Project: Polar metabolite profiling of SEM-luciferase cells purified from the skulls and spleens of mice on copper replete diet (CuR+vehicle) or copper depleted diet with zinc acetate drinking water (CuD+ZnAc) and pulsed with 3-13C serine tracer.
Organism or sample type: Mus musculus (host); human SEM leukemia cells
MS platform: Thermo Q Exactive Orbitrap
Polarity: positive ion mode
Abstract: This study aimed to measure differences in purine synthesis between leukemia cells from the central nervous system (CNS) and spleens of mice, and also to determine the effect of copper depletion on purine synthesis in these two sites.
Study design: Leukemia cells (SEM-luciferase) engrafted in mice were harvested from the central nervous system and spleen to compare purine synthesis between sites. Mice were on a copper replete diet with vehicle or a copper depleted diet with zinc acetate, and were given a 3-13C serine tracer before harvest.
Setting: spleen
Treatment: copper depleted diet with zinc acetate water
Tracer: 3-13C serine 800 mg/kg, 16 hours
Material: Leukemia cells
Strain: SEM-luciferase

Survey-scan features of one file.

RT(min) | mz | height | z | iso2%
8.93 | 360.097 | 1.6e5 | - | -
8.95 | 542.991 | 1.0e6 | 1 | 28
8.95 | 454.093 | 7.6e5 | - | -
8.95 | 141.065 | 4.4e5 | - | -
8.95 | 214.069 | 4.1e5 | - | -
8.95 | 185.091 | 2.9e5 | - | -
8.95 | 811.572 | 2.4e5 | - | -
8.95 | 505.341 | 2.2e5 | - | -
8.95 | 806.094 | 2.0e5 | - | -
8.95 | 198.184 | 2.0e5 | - | -
8.95 | 665.430 | 1.6e5 | - | -
8.95 | 472.310 | 1.3e5 | - | -
8.96 | 530.020 | 9.2e5 | - | -
8.96 | 563.088 | 4.5e5 | - | -
8.96 | 354.971 | 3.5e5 | - | -
8.96 | 126.266 | 3.1e5 | - | -
8.96 | 309.117 | 3.1e5 | - | -
8.96 | 210.078 | 2.2e5 | - | -
8.96 | 631.052 | 2.0e5 | - | -
8.96 | 442.012 | 1.3e5 | - | -
8.98 | 560.045 | 7.7e5 | - | -
8.98 | 376.007 | 6.3e5 | - | -
8.98 | 306.047 | 4.6e5 | - | -
8.98 | 504.729 | 2.6e5 | - | -
8.98 | 132.101 | 2.4e5 | - | -
9.00 | 505.008 | 9.0e5 | - | -
9.00 | 272.993 | 3.9e5 | - | -
9.00 | 244.159 | 2.8e5 | - | -
9.00 | 340.972 | 2.5e5 | - | -
9.00 | 177.032 | 1.9e5 | - | -
9.00 | 91.713 | 1.8e5 | - | -
9.00 | 358.351 | 1.7e5 | - | -
9.02 | 437.067 | 7.9e5 | - | -
9.02 | 104.111 | 4.5e5 | - | -
9.02 | 538.044 | 4.0e5 | - | -
9.02 | 205.189 | 2.1e5 | - | -
9.02 | 699.030 | 2.1e5 | - | -
9.02 | 247.160 | 1.9e5 | - | -
9.02 | 506.224 | 1.7e5 | - | -
9.04 | 863.040 | 4.5e5 | - | -
9.04 | 561.048 | 2.3e5 | - | -
9.04 | 159.148 | 2.0e5 | - | -
9.04 | 328.043 | 1.8e5 | - | -
9.06 | 184.064 | 9.7e5 | - | -
9.06 | 859.044 | 9.1e5 | 1 | 62
9.06 | 336.126 | 8.6e5 | 1 | -
9.06 | 530.988 | 3.3e5 | - | -
9.06 | 216.982 | 3.2e5 | - | -
9.06 | 329.048 | 2.7e5 | - | -
9.06 | 502.035 | 2.7e5 | - | -
9.06 | 398.060 | 2.6e5 | - | -
9.06 | 358.106 | 2.1e5 | - | -
9.06 | 162.054 | 1.9e5 | - | -
9.06 | 135.080 | 1.5e5 | - | -
9.08 | 526.992 | 7.0e5 | - | -
9.08 | 390.968 | 5.8e5 | - | -
9.08 | 528.989 | 5.0e5 | - | -
9.08 | 345.018 | 4.9e5 | - | -
9.08 | 378.971 | 4.7e5 | - | -
9.08 | 148.066 | 3.9e5 | - | -
9.08 | 380.970 | 3.8e5 | - | -
9.08 | 463.062 | 3.4e5 | - | -
9.08 | 310.101 | 3.4e5 | - | -
9.08 | 394.961 | 3.4e5 | - | -
9.08 | 354.320 | 3.0e5 | - | -
9.08 | 407.060 | 2.5e5 | - | -
9.08 | 552.992 | 2.2e5 | - | -
9.08 | 155.010 | 2.2e5 | - | -
9.08 | 350.310 | 1.9e5 | - | -
9.08 | 533.353 | 1.8e5 | - | -
9.08 | 170.092 | 1.7e5 | - | -
9.08 | 245.188 | 1.3e5 | - | -
9.10 | 321.079 | 6.7e5 | - | -
9.10 | 321.040 | 4.4e5 | - | -
9.10 | 613.126 | 3.9e5 | - | -
9.10 | 810.569 | 3.8e5 | - | -
9.10 | 378.050 | 3.5e5 | - | -
9.10 | 540.040 | 2.6e5 | - | -
9.10 | 312.103 | 2.4e5 | - | -
9.10 | 548.973 | 2.2e5 | - | -
9.10 | 214.046 | 2.1e5 | - | -
9.10 | 301.041 | 2.0e5 | - | -
9.10 | 200.183 | 1.7e5 | - | -
9.10 | 489.332 | 1.6e5 | - | -
9.10 | 389.052 | 1.6e5 | - | -
9.10 | 278.071 | 1.4e5 | - | -
9.12 | 376.974 | 8.5e5 | - | -
9.12 | 320.047 | 3.4e5 | - | -
9.12 | 302.052 | 3.0e5 | - | -
9.12 | 482.168 | 2.7e5 | - | -
9.12 | 119.085 | 2.3e5 | - | -
9.12 | 789.587 | 2.3e5 | - | -
9.12 | 290.018 | 1.9e5 | - | -
9.12 | 379.087 | 1.6e5 | - | -
9.12 | 204.121 | 1.3e5 | - | -
9.12 | 208.168 | 1.1e5 | - | -
9.14 | 392.965 | 6.4e5 | - | -
9.14 | 410.352 | 6.3e5 | - | -
9.14 | 460.177 | 3.5e5 | - | -
9.14 | 285.085 | 3.1e5 | - | -
